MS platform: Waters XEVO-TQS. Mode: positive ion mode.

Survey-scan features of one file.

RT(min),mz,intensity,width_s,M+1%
6.30,181.716,6.1e7,16,-
6.32,182.164,1.0e8,17,-
6.32,182.420,9.2e7,16,-
6.32,181.908,8.8e7,16,-
6.32,181.844,8.0e7,16,-
6.33,182.228,1.0e8,16,-
6.33,182.292,1.0e8,16,-
6.33,182.100,1.0e8,17,-
6.33,182.356,9.9e7,16,-
6.33,182.036,9.5e7,16,-
6.33,181.972,9.0e7,16,-
6.33,182.484,8.4e7,16,-
6.35,181.780,7.3e7,16,-
8.99,327.202,1.3e8,56,-
9.01,327.010,1.3e8,50,-
9.01,326.946,1.3e8,47,-
9.01,326.882,1.3e8,46,-
9.01,326.818,1.3e8,40,-
9.01,326.754,1.3e8,39,-
9.01,326.690,1.3e8,32,-
9.01,327.522,1.3e8,35,-
9.01,327.458,1.3e8,41,-
9.01,327.394,1.3e8,46,-
9.01,327.330,1.3e8,48,-
9.01,327.266,1.3e8,50,-
9.01,327.138,1.3e8,55,-
9.01,327.074,1.3e8,52,-
9.02,173.903,1.3e8,48,-
9.02,174.095,1.3e8,53,-
9.02,174.159,1.3e8,48,-
9.04,174.223,1.3e8,51,-
9.04,174.287,1.3e8,49,-
9.04,110.951,7.8e7,17,-
9.04,111.207,7.7e7,18,-
9.04,110.887,7.2e7,18,-
9.04,110.759,6.9e7,18,-
9.06,327.586,1.3e8,29,-
9.06,173.839,1.3e8,41,-
9.06,173.967,1.3e8,43,-
9.06,174.031,1.3e8,49,-
9.06,328.035,8.6e7,21,-
9.06,328.291,8.4e7,21,-
9.06,111.079,8.0e7,18,-
9.06,111.015,7.8e7,18,-
9.06,187.415,7.5e7,16,-
9.06,328.419,7.2e7,20,-
9.06,111.271,7.1e7,18,-
9.06,154.819,6.5e7,18,-
9.06,154.947,6.4e7,17,-
9.06,155.331,6.2e7,17,-
9.07,173.711,1.3e8,36,-
9.07,173.775,1.3e8,41,-
9.07,174.351,1.3e8,42,-
9.07,174.415,1.3e8,36,-
9.07,187.031,1.0e8,17,-
9.07,186.967,1.0e8,17,-
9.07,186.903,9.4e7,17,-
9.07,186.839,9.3e7,17,-
9.07,328.227,9.2e7,20,-
9.07,327.843,9.0e7,20,-
9.07,187.351,8.8e7,17,-
9.07,186.711,7.5e7,17,-
9.07,154.883,7.2e7,17,-
9.07,155.011,7.1e7,16,-
9.07,110.823,6.9e7,17,-
9.07,155.203,6.8e7,17,-
9.07,155.139,6.7e7,18,-
9.07,186.646,6.7e7,17,-
9.07,154.755,6.7e7,17,-
9.07,155.267,6.5e7,18,-
9.09,326.626,1.3e8,21,-
9.09,187.159,1.1e8,17,-
9.09,187.287,1.1e8,17,-
9.09,187.095,1.1e8,17,-
9.09,187.223,1.0e8,17,-
9.09,173.583,9.7e7,22,-
9.09,186.775,8.8e7,17,-
9.09,328.099,8.7e7,20,-
9.09,327.971,8.5e7,19,-
9.09,111.143,7.9e7,18,-
9.09,155.075,7.1e7,18,-
9.09,110.695,6.1e7,17,-
9.11,173.647,1.3e8,30,-
9.11,174.479,1.2e8,30,-
9.11,327.779,9.2e7,20,-
9.11,174.543,8.4e7,25,-
9.12,327.650,1.3e8,21,-
9.12,327.715,1.2e8,20,-
9.12,328.163,9.1e7,20,-
9.12,328.355,8.8e7,19,-
9.12,328.483,6.8e7,20,-
9.14,327.907,8.1e7,21,-
9.16,229.167,1.3e8,524,-
9.16,229.231,1.3e8,526,-
9.16,229.039,1.3e8,527,-
9.16,229.295,1.3e8,524,-
9.17,228.975,1.3e8,526,-
9.21,228.911,1.3e8,524,-
9.21,229.103,1.3e8,527,-
9.21,229.359,1.3e8,522,-
9.22,228.847,1.3e8,523,-
9.22,229.167,1.3e8,524,-
9.29,229.103,1.3e8,527,-
9.31,229.231,1.3e8,526,-
9.32,228.783,1.3e8,521,-
9.32,228.847,1.3e8,523,-
9.32,229.359,1.3e8,522,-
9.41,228.783,1.3e8,521,-
9.41,229.359,1.3e8,522,-
9.46,229.423,1.3e8,496,-
9.49,228.783,1.3e8,521,-
9.56,229.487,1.3e8,416,-
9.71,229.551,9.0e7,359,-
9.76,229.423,1.3e8,496,-
9.76,228.783,1.3e8,521,-
9.76,228.719,1.3e8,482,-
9.83,229.423,1.3e8,496,-
9.88,228.719,1.3e8,482,-
9.96,228.783,1.3e8,521,-
10.03,229.423,1.3e8,496,-
10.03,229.615,6.0e7,351,-
10.06,425.167,1.2e8,14,-
10.06,425.359,1.2e8,13,-
10.06,425.103,1.2e8,13,-
10.06,425.295,1.2e8,14,-
10.06,425.231,1.2e8,14,-
10.06,425.039,1.2e8,14,-
10.06,424.975,1.1e8,14,-
10.06,424.911,1.1e8,15,-
10.06,425.423,1.1e8,14,-
10.06,421.133,1.1e8,12,-
10.06,421.197,1.1e8,12,-
10.06,421.325,1.0e8,12,-
10.06,421.261,1.0e8,13,-
10.06,424.847,9.9e7,14,-
10.06,425.487,9.6e7,14,-
10.06,421.069,9.5e7,15,-
10.06,420.941,9.5e7,13,-
10.06,421.005,9.2e7,13,-
10.06,421.390,9.2e7,13,-
10.06,424.783,8.9e7,14,-
10.06,420.877,8.6e7,13,-
10.06,421.454,8.5e7,13,-
10.06,424.719,8.4e7,14,-
10.06,421.518,8.0e7,13,-
10.06,420.813,7.9e7,12,-
10.06,425.551,7.5e7,15,-
10.06,420.749,7.4e7,12,-
10.06,421.582,6.5e7,12,-
10.06,425.615,6.3e7,16,-
10.08,269.189,6.3e7,18,-
10.08,268.933,6.1e7,17,-
10.09,359.410,1.3e8,52,-
10.09,359.346,1.3e8,60,-
10.09,359.218,1.3e8,63,-
10.09,359.089,1.3e8,52,-
10.09,269.125,6.6e7,17,-
10.09,269.317,6.2e7,18,-
10.11,359.602,1.3e8,34,-
10.11,359.538,1.3e8,38,-
10.11,359.474,1.3e8,49,-
10.11,359.282,1.3e8,57,-
10.11,359.154,1.3e8,57,-
10.11,359.025,1.3e8,57,-
10.11,358.961,1.3e8,45,-
10.11,358.897,1.3e8,45,-
10.11,358.833,1.3e8,39,-
10.11,358.769,1.3e8,36,-
10.13,359.666,1.3e8,29,-
10.14,359.730,1.3e8,23,-
10.16,358.705,1.3e8,30,-
10.16,58.883,1.2e8,19,-
10.16,102.817,1.2e8,17,-
10.16,59.011,1.1e8,18,-
10.16,103.330,1.1e8,16,-
10.16,58.755,1.1e8,17,-
10.16,59.203,1.1e8,18,-
10.16,59.267,9.2e7,17,-
10.16,360.626,8.7e7,17,-
10.16,58.627,8.1e7,18,-
10.18,228.847,1.3e8,523,-
10.18,360.050,1.3e8,17,-
10.18,103.074,1.3e8,16,-
10.18,103.202,1.3e8,16,-
10.18,103.010,1.3e8,16,-
10.18,102.881,1.3e8,17,-
10.18,102.945,1.3e8,16,-
10.18,58.947,1.1e8,18,-
10.18,59.075,1.1e8,18,-
10.18,59.139,1.1e8,17,-
10.18,102.753,1.1e8,16,-
10.18,102.689,1.0e8,16,-
10.18,58.819,1.0e8,18,-
10.18,58.691,8.9e7,18,-
10.18,102.625,8.6e7,16,-
10.18,103.394,7.7e7,16,-
10.18,102.561,7.1e7,16,-
10.19,359.858,1.3e8,19,-
10.19,360.178,1.3e8,18,-
10.19,360.242,1.3e8,18,-
10.19,360.114,1.3e8,19,-
10.19,360.370,1.3e8,17,-
10.19,360.434,1.3e8,17,-
10.19,359.986,1.3e8,18,-
10.19,103.138,1.3e8,17,-
10.19,360.498,1.2e8,17,-
10.19,103.266,1.2e8,17,-
10.19,358.641,1.2e8,18,-
10.21,359.794,1.3e8,21,-
10.21,360.306,1.3e8,18,-
10.21,360.562,1.1e8,16,-
10.21,59.331,6.6e7,18,-
10.23,359.922,1.3e8,18,-
10.24,228.783,1.3e8,521,-
10.24,228.911,1.3e8,524,-
10.26,228.847,1.3e8,523,-
10.26,229.359,1.3e8,522,-
10.29,365.300,1.3e8,535,-
10.29,365.172,1.3e8,543,-
10.33,239.925,1.3e8,40,-
10.33,239.989,1.3e8,42,-
10.33,240.053,1.3e8,45,-
10.33,240.117,1.3e8,45,-
10.33,240.181,1.3e8,45,-
10.33,240.245,1.3e8,49,-
10.33,240.309,1.3e8,44,-
10.33,240.373,1.3e8,43,-
10.33,240.437,1.3e8,41,-
10.33,240.501,1.3e8,39,-
10.34,240.565,1.3e8,30,-
10.34,239.797,1.3e8,34,-
10.34,239.861,1.3e8,37,-
10.36,365.172,1.3e8,543,-
10.36,365.300,1.3e8,535,-
10.36,228.847,1.3e8,523,-
10.36,365.044,1.3e8,543,-
10.36,365.108,1.3e8,543,-
10.36,239.669,9.0e7,25,-
10.38,239.733,1.3e8,30,-
10.38,298.900,6.3e7,19,-
10.39,365.236,1.3e8,543,-
10.39,364.980,1.3e8,542,-
10.39,364.916,1.3e8,541,-
10.39,299.028,6.5e7,19,-
10.39,299.412,6.3e7,18,-
10.41,299.220,7.3e7,18,-
10.41,299.156,7.3e7,19,-
10.41,299.092,7.0e7,18,-
10.41,299.348,6.6e7,19,-
10.41,298.964,6.6e7,18,-
10.43,365.172,1.3e8,543,-
10.44,240.629,1.3e8,27,-
10.44,240.693,1.1e8,25,-
10.44,240.757,9.4e7,26,-
10.44,241.334,8.0e7,26,-
10.44,241.142,7.8e7,26,-
10.44,241.270,7.6e7,26,-
10.44,241.206,7.5e7,26,-
10.44,241.078,7.5e7,27,-
10.44,240.821,7.1e7,26,-
10.44,241.014,7.1e7,26,-
10.44,240.950,7.0e7,28,-
10.44,240.885,6.8e7,25,-
10.44,299.284,6.5e7,19,-
10.44,241.398,6.5e7,27,-
10.44,241.462,6.3e7,27,-
10.46,228.783,1.3e8,521,-
10.46,365.044,1.3e8,543,-
10.48,364.980,1.3e8,542,-
10.54,228.783,1.3e8,521,-
10.54,365.108,1.3e8,543,-
10.59,301.013,1.0e8,18,-
10.59,301.077,9.6e7,18,-
10.61,301.205,1.0e8,15,-
10.61,301.141,9.7e7,14,-
10.61,301.333,9.0e7,15,-
10.61,300.821,8.4e7,16,-
10.61,301.397,8.2e7,15,-
10.61,300.757,7.4e7,19,-
10.63,365.172,1.3e8,543,-
10.63,229.423,1.3e8,496,-
10.64,301.269,9.6e7,16,-
10.64,300.949,9.3e7,18,-
10.64,300.885,9.1e7,15,-
10.64,301.461,6.4e7,19,-
10.64,300.693,6.4e7,18,-
10.68,228.719,1.3e8,482,-
10.68,365.044,1.3e8,543,-
10.71,369.334,1.1e8,17,-
10.71,369.462,9.6e7,17,-
10.73,369.398,1.0e8,17,-
10.73,369.590,6.4e7,17,-
10.74,369.206,1.1e8,17,-
10.74,369.078,1.0e8,17,-
10.76,369.014,1.0e8,17,-
10.76,368.886,9.2e7,18,-
10.76,369.526,8.2e7,17,-
10.78,369.270,1.1e8,17,-
10.78,369.142,1.1e8,17,-
10.78,368.950,9.9e7,18,-
10.78,368.822,9.1e7,18,-
10.79,368.758,7.2e7,19,-
10.79,368.694,6.3e7,17,-
10.81,229.423,1.3e8,496,-
10.84,228.783,1.3e8,521,-
10.91,228.783,1.3e8,521,-
10.94,229.423,1.3e8,496,-
10.99,327.138,1.3e8,23,-
11.01,327.266,1.2e8,26,-
11.01,327.586,6.7e7,22,-
11.03,228.783,1.3e8,521,-
11.03,326.946,1.2e8,25,-
11.03,327.458,1.1e8,21,-
11.03,326.882,1.1e8,24,-
11.03,326.754,1.0e8,22,-
11.03,327.522,8.7e7,23,-
11.03,199.198,6.1e7,17,-
11.04,228.719,1.3e8,482,-
11.04,327.202,1.3e8,24,-
11.04,327.074,1.3e8,23,-
11.04,327.330,1.3e8,24,-
11.04,327.010,1.2e8,24,-
11.04,327.394,1.2e8,22,-
11.04,326.818,1.1e8,22,-
11.04,326.690,7.3e7,20,-
11.11,228.655,1.3e8,414,-
11.16,228.783,1.3e8,521,-
11.20,229.423,1.3e8,496,-
11.21,313.307,8.1e7,16,-
11.21,313.371,8.0e7,18,-
11.23,313.243,9.2e7,15,-
11.23,313.051,8.7e7,16,-
11.23,313.179,8.2e7,16,-
11.23,313.115,8.2e7,17,-
11.23,312.923,7.2e7,16,-
11.23,313.499,7.2e7,16,-
11.23,313.435,7.0e7,17,-
11.25,312.987,7.8e7,16,-
11.25,312.859,6.3e7,17,-
11.31,229.423,1.3e8,496,-
11.41,229.423,1.3e8,496,-
11.50,228.783,1.3e8,521,-
11.56,294.866,1.3e8,17,-
11.56,294.674,9.0e7,15,-
11.56,295.570,8.6e7,17,-
11.58,295.378,1.3e8,17,-
11.58,294.930,1.3e8,17,-
11.58,295.058,1.3e8,18,-
11.58,295.122,1.3e8,17,-
11.58,295.186,1.3e8,18,-
11.58,295.250,1.3e8,18,-
11.58,295.314,1.3e8,17,-
11.58,294.994,1.3e8,17,-
11.58,295.442,1.3e8,17,-
11.58,294.802,1.3e8,17,-
11.58,295.506,1.2e8,16,-
11.58,294.738,1.2e8,16,-
11.68,228.847,1.3e8,523,-
11.70,229.423,1.3e8,496,-
11.70,228.975,1.3e8,526,-
11.70,229.359,1.3e8,522,-
11.76,228.783,1.3e8,521,-
11.76,228.847,1.3e8,523,-
11.83,229.423,1.3e8,496,-
11.93,228.783,1.3e8,521,-
11.93,228.847,1.3e8,523,-
11.93,229.359,1.3e8,522,-
11.93,229.295,1.3e8,524,-
12.01,228.847,1.3e8,523,-
12.03,674.285,1.3e8,536,-
12.06,228.783,1.3e8,521,-
12.08,301.077,1.3e8,16,-
12.08,300.949,1.3e8,16,-
12.08,300.821,1.2e8,14,-
12.08,301.397,1.1e8,15,-
12.08,148.863,1.1e8,17,-
12.08,148.991,1.1e8,17,-
12.08,148.927,1.1e8,17,-
12.08,149.120,1.1e8,17,-
12.08,149.055,1.1e8,17,-
12.08,149.184,1.0e8,17,-
12.08,148.735,1.0e8,17,-
12.08,148.799,9.9e7,17,-
12.08,148.671,9.8e7,17,-
12.08,149.248,9.7e7,17,-
12.08,148.607,8.4e7,17,-
12.08,149.312,8.1e7,17,-
12.08,148.543,7.5e7,17,-
12.10,301.141,1.3e8,15,-
12.10,301.205,1.3e8,16,-
12.10,301.269,1.3e8,16,-
12.10,301.333,1.2e8,16,-
12.10,300.885,1.2e8,14,-
12.10,301.013,1.2e8,16,-
12.10,300.757,1.1e8,14,-
12.10,301.461,8.7e7,16,-
12.10,300.693,8.6e7,15,-
12.10,300.629,7.3e7,15,-
12.10,301.526,6.2e7,17,-
12.16,229.359,1.3e8,522,-
